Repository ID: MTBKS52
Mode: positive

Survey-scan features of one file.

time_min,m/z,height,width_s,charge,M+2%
15.71,702.621,2.4e1,5,-,-
15.71,273.159,2.3e1,3,-,-
15.71,710.599,1.4e1,7,-,-
15.72,144.983,7.2e1,9,-,-
15.72,664.617,4.3e1,7,-,-
15.72,565.509,4.1e1,8,-,-
15.72,508.440,2.9e1,3,-,-
15.72,672.571,2.8e1,3,-,-
15.72,700.608,1.9e1,4,-,-
15.72,158.963,1.8e1,6,-,-
15.73,338.328,5.5e1,5,-,-
15.73,663.603,2.8e1,3,-,-
15.73,115.970,2.6e1,9,-,-
15.74,660.593,4.6e1,4,-,-
15.74,100.017,3.9e1,6,-,-
15.74,642.549,3.8e1,4,-,-
15.74,612.496,3.4e1,5,-,-
15.75,618.553,5.1e1,4,-,-
15.75,658.576,3.8e1,6,-,-
15.75,609.559,3.6e1,7,-,-
15.75,674.599,3.4e1,6,-,-
15.75,101.014,2.2e1,9,-,-
15.75,665.632,1.9e1,5,-,-
15.75,530.318,1.7e1,4,-,-
15.75,604.531,6.4e1,15,-,-
15.75,141.987,6.1e1,13,-,-
15.75,524.477,6.0e1,7,-,-
15.75,540.502,5.6e1,5,-,-
15.75,632.558,5.0e1,12,-,-
15.75,616.540,4.3e1,5,-,-
15.75,114.016,1.5e1,3,-,-
15.76,574.481,4.1e1,5,-,-
15.76,567.523,4.0e1,8,-,-
15.76,619.549,2.7e1,3,-,-
15.76,706.669,2.1e1,6,-,-
15.76,561.472,2.1e1,10,-,-
15.77,590.518,6.4e1,27,-,-
15.77,610.566,4.4e1,5,1,-
15.77,664.610,4.3e1,3,-,-
15.77,614.511,4.1e1,9,-,-
15.77,551.494,3.5e1,14,-,-
15.77,700.617,2.3e1,8,-,-
15.77,679.618,2.1e1,5,-,-
15.77,615.531,2.1e1,4,-,-
15.77,597.583,1.9e1,5,-,-
15.78,604.539,5.9e1,4,-,-
15.78,650.596,4.7e1,3,-,-
15.78,635.578,4.2e1,4,-,-
15.78,559.344,1.9e1,6,-,-
15.78,685.587,1.6e1,5,-,-
15.78,229.131,1.5e1,5,-,-
15.79,678.625,4.5e1,13,-,-
15.79,588.499,4.4e1,4,1,-
15.79,605.528,3.8e1,9,-,-
15.79,563.491,3.3e1,10,-,-
15.79,512.485,3.3e1,2,-,-
15.79,647.576,3.1e1,6,-,-
15.79,584.554,3.1e1,5,-,-
15.79,549.479,2.5e1,6,-,-
15.79,486.312,1.5e1,5,-,-
15.79,453.749,1.4e1,4,-,-
15.79,158.969,1.3e1,5,-,-
15.80,581.539,3.0e1,4,-,-
15.80,601.378,2.2e1,4,-,-
15.80,564.498,6.6e1,6,-,-
15.80,636.582,5.2e1,4,-,-
15.80,102.133,2.1e1,15,-,-
15.80,587.496,1.9e1,10,-,-
15.81,536.473,5.1e1,9,1,-
15.81,548.467,4.3e1,6,-,-
15.81,553.507,3.0e1,2,-,-
15.81,146.981,3.0e1,21,-,-
15.81,692.645,3.0e1,8,-,-
15.81,649.582,2.8e1,2,-,-
15.81,617.362,2.3e1,3,-,-
15.81,665.607,2.0e1,6,-,-
15.81,633.366,1.5e1,6,-,-
15.81,699.586,1.5e1,6,-,-
15.82,592.526,7.2e1,10,-,-
15.82,540.511,5.7e1,11,-,-
15.82,676.615,4.0e1,4,-,-
15.82,560.478,3.9e1,17,-,-
15.82,690.634,3.8e1,9,-,-
15.82,637.599,3.4e1,6,-,-
15.82,609.573,3.0e1,3,-,-
15.82,555.530,2.8e1,7,-,-
15.82,706.639,2.3e1,5,-,-
15.82,970.513,2.3e1,4,-,-
15.82,507.431,1.5e1,3,-,-
15.82,449.113,1.5e1,2,-,-
15.83,596.564,5.4e1,10,-,-
15.83,813.449,5.1e1,5,-,-
15.83,356.173,4.5e1,3,-,-
15.83,534.466,4.1e1,15,-,-
15.83,804.477,3.7e1,8,-,-
15.83,569.545,2.4e1,4,-,-
15.83,977.491,2.3e1,6,-,-
15.83,730.653,1.5e1,4,-,-
15.83,574.356,1.5e1,5,-,-
15.84,526.488,5.7e1,6,-,-
15.84,630.548,5.1e1,3,1,-
15.84,471.218,4.8e1,15,-,-
15.84,607.555,4.5e1,6,-,-
15.84,413.245,4.1e1,3,-,-
15.84,702.614,2.7e1,6,-,-
15.84,542.525,2.6e1,6,-,-
15.84,337.260,2.5e1,6,-,-
15.84,715.144,2.3e1,5,-,-
15.84,511.468,2.2e1,10,-,-
15.84,506.443,2.1e1,7,-,-
15.84,115.972,1.9e1,4,-,-
15.84,407.309,1.8e1,5,-,-
15.84,810.562,1.5e1,4,-,-
15.84,1168.546,1.4e1,6,-,-
15.85,550.495,6.6e1,18,-,-
15.85,731.364,4.9e1,5,-,-
15.85,574.488,4.7e1,8,-,-
15.85,522.471,4.2e1,5,-,-
15.85,642.536,3.2e1,4,-,-
15.85,524.372,2.9e1,3,-,-
15.85,525.476,2.5e1,4,-,-
15.85,142.994,2.3e1,7,-,-
15.86,548.477,5.4e1,25,-,-
15.86,524.485,5.0e1,6,-,-
15.86,593.538,4.4e1,11,-,-
15.86,621.559,3.6e1,10,-,-
15.86,575.492,3.5e1,12,-,-
15.86,704.631,2.7e1,4,-,-
15.86,245.874,2.1e1,3,-,-
15.86,1167.584,1.5e1,7,-,-
15.86,552.506,6.9e1,16,-,-
15.86,618.539,6.6e1,9,-,-
15.86,529.341,4.5e1,8,-,-
15.86,581.523,3.3e1,4,-,-
15.86,674.591,3.3e1,4,-,-
15.86,468.421,1.4e1,4,-,-
15.87,554.523,6.4e1,20,-,-
15.87,648.587,5.2e1,7,-,-
15.87,485.307,4.8e1,8,-,-
15.87,579.523,4.2e1,4,-,-
15.87,589.509,2.6e1,3,-,-
15.87,675.592,2.6e1,3,-,-
15.87,572.480,2.5e1,8,-,-
15.87,533.455,1.9e1,4,-,-
15.87,728.645,1.8e1,3,-,-
15.88,143.963,6.5e1,17,-,-
15.88,608.557,6.5e1,7,-,-
15.88,632.563,5.7e1,6,-,-
15.88,628.535,4.2e1,3,-,-
15.88,635.575,3.9e1,4,-,-
15.88,526.499,3.9e1,13,-,-
15.88,313.261,2.7e1,6,-,-
15.88,226.945,2.0e1,5,-,-
15.88,705.628,1.7e1,2,-,-
15.88,157.086,1.4e1,4,-,-
15.89,624.576,5.9e1,4,-,-
15.89,536.482,5.7e1,14,-,-
15.89,562.497,5.2e1,4,-,-
15.89,676.607,3.9e1,5,-,-
15.89,625.595,3.4e1,4,-,-
15.89,560.473,3.1e1,3,-,-
15.89,436.335,2.8e1,6,-,-
15.89,716.644,2.4e1,7,-,-
15.89,703.618,2.0e1,3,-,-
15.90,606.547,7.0e1,15,-,-
15.90,622.576,6.4e1,16,-,-
15.90,650.598,5.6e1,4,-,-
15.90,782.505,4.8e1,8,-,-
15.90,588.496,4.1e1,3,-,-
15.90,666.630,3.6e1,9,-,-
15.90,633.557,3.6e1,9,-,-
15.90,975.477,2.9e1,4,-,-
15.90,383.257,2.9e1,4,-,-
15.90,535.457,2.3e1,4,-,-
15.90,100.015,2.2e1,10,-,-
15.90,115.965,1.6e1,5,-,-
15.91,712.415,6.8e1,5,-,-
15.91,630.539,5.0e1,10,-,-
15.91,607.544,4.6e1,19,-,-
15.91,551.506,2.8e1,5,-,-
15.91,615.354,2.0e1,3,-,-
15.91,518.425,1.9e1,5,-,-
15.91,487.343,1.4e1,4,-,-
15.91,593.527,5.4e1,4,-,-
15.91,600.361,4.2e1,6,-,-
15.91,539.491,2.8e1,6,-,-
15.91,714.432,1.9e1,4,-,-
15.91,715.606,1.9e1,3,-,-
15.91,101.512,1.7e1,8,-,-
15.92,580.535,7.7e1,32,-,-
15.92,522.464,4.7e1,6,-,-
15.93,636.584,5.9e1,9,-,-
15.93,634.576,5.9e1,11,-,-
15.93,618.380,3.7e1,5,-,-
15.93,666.625,3.7e1,5,-,-
15.93,642.547,3.0e1,6,-,-
15.94,782.501,5.9e1,14,-,-
15.94,738.428,4.7e1,6,-,-
15.94,498.470,3.3e1,10,-,-
15.94,706.653,2.5e1,11,-,-
15.94,680.633,2.5e1,5,-,-
15.94,569.537,2.4e1,6,-,-
15.94,567.316,1.7e1,3,-,-
15.94,681.658,1.4e1,6,-,-
15.95,380.187,6.3e1,5,-,-
15.95,143.959,6.2e1,7,-,-
15.95,576.495,6.0e1,4,-,-
15.95,650.611,5.4e1,4,-,-
15.95,939.523,4.2e1,7,-,-
15.95,659.568,2.7e1,3,-,-
15.95,541.517,2.4e1,11,-,-
15.95,720.653,2.2e1,4,-,-
15.95,549.469,2.1e1,6,-,-
15.96,632.553,6.7e1,6,-,-
15.96,690.631,4.2e1,3,-,-
15.96,140.996,4.0e1,11,-,-
15.96,577.499,3.7e1,12,-,-
15.96,603.518,3.6e1,5,-,-
15.96,738.413,3.4e1,4,-,-
15.96,686.595,2.6e1,5,1,-
15.97,622.569,6.4e1,9,-,-
15.97,608.566,6.3e1,5,-,-
15.97,660.597,4.9e1,8,-,-
15.97,638.590,4.7e1,5,-,-
15.97,522.473,3.8e1,4,-,-
15.97,538.487,6.3e1,7,-,-
15.97,644.553,4.6e1,13,-,-
15.97,932.540,4.5e1,8,-,-
15.97,670.569,4.2e1,7,-,-
15.97,537.478,3.2e1,10,-,-
15.97,586.482,3.1e1,5,-,-
15.97,645.538,2.9e1,4,-,-
15.97,637.584,2.9e1,8,-,-
15.97,804.463,2.7e1,5,-,-
15.97,615.519,2.6e1,9,-,-
15.97,625.605,2.5e1,5,-,-
15.97,226.946,2.2e1,3,-,-
15.98,610.575,5.5e1,18,-,-
15.98,523.330,4.3e1,4,-,-
15.98,581.531,4.3e1,7,-,-
15.98,542.525,3.0e1,4,-,-
15.98,273.151,2.5e1,7,-,-
15.98,496.462,2.5e1,7,-,-
15.98,145.956,2.3e1,5,-,-
15.98,528.510,1.8e1,6,-,-
15.98,265.949,1.6e1,4,-,-
15.98,821.445,1.6e1,7,-,-
15.99,602.516,5.2e1,25,-,-
15.99,579.527,5.0e1,6,-,-
15.99,648.581,5.0e1,3,-,-
15.99,605.537,3.9e1,7,-,-
15.99,639.597,2.7e1,4,-,-
15.99,653.612,2.4e1,7,-,-
16.00,413.250,4.3e1,5,-,-
16.00,783.508,3.2e1,14,-,-
16.00,787.394,2.5e1,3,-,-
16.00,679.632,2.0e1,3,-,-
16.01,534.457,3.7e1,4,-,-
16.01,651.602,2.8e1,4,-,-
16.01,558.449,2.7e1,11,-,-
16.01,704.656,2.5e1,7,-,-
16.01,531.241,2.2e1,6,-,-
16.02,538.498,6.4e1,15,-,-
16.02,618.552,6.0e1,3,-,-
16.02,684.576,2.2e1,9,1,-
16.02,556.543,2.1e1,3,-,-
16.02,594.552,7.9e1,14,-,-
16.02,184.984,7.2e1,13,-,-
16.02,552.499,6.9e1,6,-,-
16.02,616.528,5.2e1,6,-,-
16.02,674.604,4.4e1,19,-,-
16.02,623.569,3.9e1,3,-,-
16.02,635.569,3.8e1,5,-,-
16.02,560.476,3.8e1,15,-,-
16.02,633.564,3.4e1,4,-,-
16.02,642.536,3.2e1,3,-,-
16.02,215.116,2.9e1,4,-,-
16.02,555.524,2.4e1,7,-,-
16.02,708.630,2.3e1,5,-,-
16.02,659.581,2.2e1,5,-,-
16.02,529.335,2.1e1,5,-,-
16.03,624.595,5.7e1,7,-,-
16.03,567.519,4.3e1,3,-,-
16.03,593.531,4.2e1,7,-,-
16.03,612.598,2.8e1,4,-,-
16.03,485.303,2.7e1,4,-,-
16.03,498.473,2.5e1,8,-,-
16.03,689.354,2.1e1,3,-,-
16.04,616.362,6.5e1,4,-,-
16.04,622.581,6.3e1,4,-,-
16.04,616.517,5.1e1,9,-,-
16.04,661.363,4.9e1,3,-,-
16.04,658.569,4.1e1,4,-,-
16.04,637.595,3.6e1,7,-,-
16.04,672.379,2.3e1,3,-,-
16.04,728.631,2.1e1,7,-,-
16.04,927.181,1.8e1,4,-,-
16.04,715.136,1.7e1,11,-,-
16.04,527.502,1.3e1,4,-,-
16.05,633.364,7.4e1,4,-,-
16.05,632.568,6.1e1,3,-,-
16.05,413.237,3.6e1,7,-,-
16.05,678.640,3.6e1,6,-,-
16.05,656.559,3.2e1,11,-,-
16.05,629.522,3.1e1,4,-,-
16.05,603.365,2.4e1,6,-,-
16.05,103.963,2.2e1,15,-,-
16.05,561.476,1.8e1,9,-,-
16.05,500.476,1.2e1,4,-,-
16.06,397.268,5.5e1,10,-,-
16.06,471.209,3.0e1,4,-,-
16.06,563.490,2.6e1,5,-,-
16.06,703.624,2.4e1,4,-,-
16.06,381.220,2.4e1,5,-,-
16.07,592.534,7.5e1,3,-,-
16.07,407.252,5.9e1,3,-,-
16.07,644.549,4.3e1,4,-,-
16.07,542.523,2.5e1,4,-,-
16.07,570.559,2.3e1,3,-,-
16.07,182.182,2.2e1,5,-,-
16.08,310.715,7.7e1,3,-,-
16.08,275.261,7.0e1,4,-,-
16.08,594.544,7.0e1,7,-,-
16.08,634.571,6.7e1,6,-,-
16.08,523.457,2.7e1,10,-,-
16.08,661.580,2.1e1,5,-,-
16.08,569.343,1.7e1,3,-,-
16.08,821.462,1.4e1,4,-,-
16.08,200.159,4.4e1,2,-,-
16.08,674.589,3.6e1,5,-,-
16.08,901.459,2.7e1,4,-,-
16.08,243.878,2.4e1,3,-,-
16.08,586.486,2.4e1,3,-,-
16.08,511.478,1.7e1,4,-,-
16.08,301.136,1.6e1,2,-,-
16.08,183.134,1.5e1,3,-,-
16.09,609.558,4.8e1,8,-,-
16.09,676.615,4.3e1,5,-,-
16.09,534.465,3.7e1,4,-,-
16.09,633.553,3.1e1,2,-,-
16.09,539.495,2.8e1,6,-,-
16.09,573.450,1.7e1,4,-,-
16.09,720.651,1.4e1,4,-,-
16.09,100.015,1.3e1,11,-,-
16.10,630.537,4.0e1,4,-,-
16.10,631.543,3.3e1,10,-,-
16.10,535.470,3.1e1,7,-,-
16.10,626.502,2.3e1,4,-,-
16.10,537.472,2.1e1,5,-,-
16.10,927.165,1.6e1,5,-,-
16.11,811.417,6.6e1,6,-,-
16.11,652.616,4.2e1,6,-,-
16.11,605.530,4.0e1,9,-,-
16.11,706.661,2.9e1,4,-,-
16.11,748.678,2.0e1,5,-,-
16.11,182.961,1.8e1,4,-,-
16.11,223.986,1.7e1,4,-,-
16.12,552.507,7.1e1,13,-,-
16.12,811.430,6.9e1,4,-,-
16.12,591.514,4.5e1,7,-,-
16.12,589.495,2.8e1,3,-,-
16.12,671.542,2.1e1,4,-,-
16.12,691.641,1.9e1,8,-,-
16.12,102.133,1.9e1,5,-,-
16.12,436.329,1.3e1,4,-,-
16.13,600.506,2.7e1,5,-,-
16.13,471.217,2.7e1,8,-,-
16.13,158.965,2.1e1,9,-,-
16.13,112.520,2.0e1,10,-,-
16.13,927.185,1.4e1,4,-,-
16.13,538.486,5.9e1,5,-,-
16.13,610.579,5.2e1,6,-,-
16.13,588.492,4.3e1,4,-,-
16.13,556.519,3.7e1,4,-,-
16.13,656.574,3.0e1,4,-,-
16.13,145.958,2.3e1,6,-,-
16.13,103.959,2.2e1,16,-,-
16.14,646.574,5.4e1,15,-,-
16.14,595.546,4.8e1,35,-,-
16.14,581.537,4.4e1,6,-,-
16.14,534.457,3.9e1,4,-,-
16.14,587.454,2.9e1,5,-,-
16.15,634.579,6.7e1,7,-,-
16.15,583.554,3.1e1,16,-,-
16.15,526.495,3.0e1,3,-,-
16.15,170.093,1.6e1,4,-,-
16.15,648.358,1.6e1,4,-,-
16.16,578.519,8.0e1,16,-,-
16.16,616.530,5.1e1,14,-,-
16.16,680.646,3.1e1,8,-,-
16.16,659.569,2.9e1,11,-,-
16.16,677.634,2.7e1,6,-,-
16.16,702.626,2.6e1,5,-,-
16.16,528.508,2.4e1,3,-,-
16.17,600.376,5.8e1,5,-,-
16.17,610.568,5.3e1,10,-,-
16.17,588.506,4.5e1,7,-,-
16.17,618.371,4.3e1,5,-,-
16.17,577.510,3.4e1,5,-,-
16.17,615.515,3.0e1,5,-,-
